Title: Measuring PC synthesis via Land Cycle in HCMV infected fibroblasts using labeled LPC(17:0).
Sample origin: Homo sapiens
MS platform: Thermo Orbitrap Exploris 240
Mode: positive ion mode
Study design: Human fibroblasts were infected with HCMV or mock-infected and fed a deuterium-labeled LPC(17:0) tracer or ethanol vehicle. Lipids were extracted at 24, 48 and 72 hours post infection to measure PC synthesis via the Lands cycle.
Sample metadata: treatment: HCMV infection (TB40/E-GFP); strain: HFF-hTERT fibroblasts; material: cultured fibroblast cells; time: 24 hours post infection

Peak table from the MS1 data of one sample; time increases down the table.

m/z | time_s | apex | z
1306.084 | 448 | 7.0e5 | -
1468.925 | 448 | 8.1e5 | 1
581.561 | 449 | 8.3e5 | -
1506.087 | 449 | 8.6e5 | -
850.554 | 449 | 8.2e5 | -
358.201 | 449 | 8.0e5 | -
1468.073 | 450 | 8.1e5 | -
1518.146 | 450 | 7.0e5 | -
240.269 | 451 | 6.0e5 | -
745.621 | 452 | 6.7e5 | -
731.580 | 453 | 5.3e5 | -
1120.772 | 453 | 9.1e5 | 1
1538.144 | 453 | 8.0e5 | -
1494.087 | 454 | 7.2e5 | 1
1526.115 | 455 | 7.7e5 | 1
845.675 | 456 | 7.2e5 | -
707.542 | 456 | 6.9e5 | -
824.557 | 456 | 8.8e5 | -
820.583 | 456 | 7.7e5 | -
785.085 | 456 | 7.7e5 | -
641.655 | 456 | 5.6e5 | -
830.639 | 457 | 7.4e5 | -
796.077 | 457 | 5.2e5 | -
1535.095 | 458 | 8.0e5 | -
843.594 | 458 | 7.1e5 | -
869.675 | 458 | 6.5e5 | -
1550.117 | 458 | 6.3e5 | -
780.591 | 459 | 8.5e5 | -
627.535 | 459 | 8.4e5 | -
856.583 | 459 | 7.8e5 | -
677.530 | 459 | 7.2e5 | -
813.548 | 459 | 6.1e5 | -
809.085 | 459 | 8.8e5 | -
480.308 | 459 | 7.6e5 | -
815.563 | 459 | 6.2e5 | -
828.577 | 459 | 6.0e5 | -
818.572 | 459 | 5.6e5 | -
831.639 | 460 | 5.8e5 | -
773.528 | 460 | 4.8e5 | -
864.572 | 461 | 4.9e5 | -
751.594 | 461 | 4.0e5 | -
404.207 | 461 | 3.1e5 | -
782.604 | 461 | 8.7e5 | -
797.617 | 461 | 4.9e5 | -
704.579 | 461 | 4.0e5 | -
850.556 | 462 | 4.9e5 | -
654.650 | 462 | 3.9e5 | -
756.590 | 462 | 5.4e5 | -
553.531 | 462 | 4.4e5 | -
770.508 | 464 | 4.0e5 | -
687.202 | 464 | 2.0e5 | -
1488.135 | 464 | 6.7e5 | 1
1512.134 | 464 | 6.1e5 | 1
624.640 | 464 | 3.6e5 | -
837.547 | 464 | 3.3e5 | -
1536.129 | 464 | 2.4e5 | -
466.259 | 464 | 2.3e5 | -
1428.077 | 465 | 8.3e5 | 1
1486.118 | 465 | 4.2e5 | -
762.529 | 465 | 4.1e5 | -
1496.101 | 465 | 3.6e5 | 1
1450.060 | 465 | 3.1e5 | -
1463.125 | 465 | 2.0e5 | -
764.558 | 465 | 8.4e5 | 1
1510.118 | 465 | 5.0e5 | 1
1427.065 | 465 | 3.5e5 | -
1235.908 | 465 | 2.7e5 | 1
1493.103 | 465 | 2.2e5 | 1
1182.766 | 466 | 8.4e5 | 1
746.507 | 466 | 6.1e5 | 1
1404.078 | 466 | 5.9e5 | 1
1200.777 | 466 | 4.2e5 | 1
958.719 | 466 | 3.8e5 | 1
1514.152 | 466 | 2.9e5 | 1
839.562 | 466 | 2.8e5 | -
526.316 | 466 | 2.2e5 | -
980.700 | 466 | 2.0e5 | -
761.220 | 466 | 1.8e5 | -
756.634 | 467 | 7.7e5 | -
858.598 | 467 | 7.2e5 | 1
561.524 | 467 | 5.9e5 | 1
803.663 | 467 | 5.2e5 | -
1462.118 | 467 | 3.7e5 | -
641.546 | 467 | 3.6e5 | -
1172.743 | 467 | 3.4e5 | -
886.632 | 467 | 3.2e5 | -
1116.779 | 467 | 3.1e5 | -
1490.147 | 467 | 2.5e5 | -
1484.103 | 467 | 2.3e5 | 1
1473.108 | 467 | 2.2e5 | -
437.273 | 467 | 1.8e5 | -
1160.784 | 467 | 3.9e5 | -
526.293 | 467 | 2.3e5 | -
743.576 | 468 | 4.3e5 | -
531.445 | 468 | 3.6e5 | -
562.410 | 468 | 2.3e5 | -
1456.105 | 468 | 1.8e5 | -
635.464 | 468 | 1.7e5 | -
502.293 | 469 | 7.3e5 | -
781.619 | 469 | 7.2e5 | -
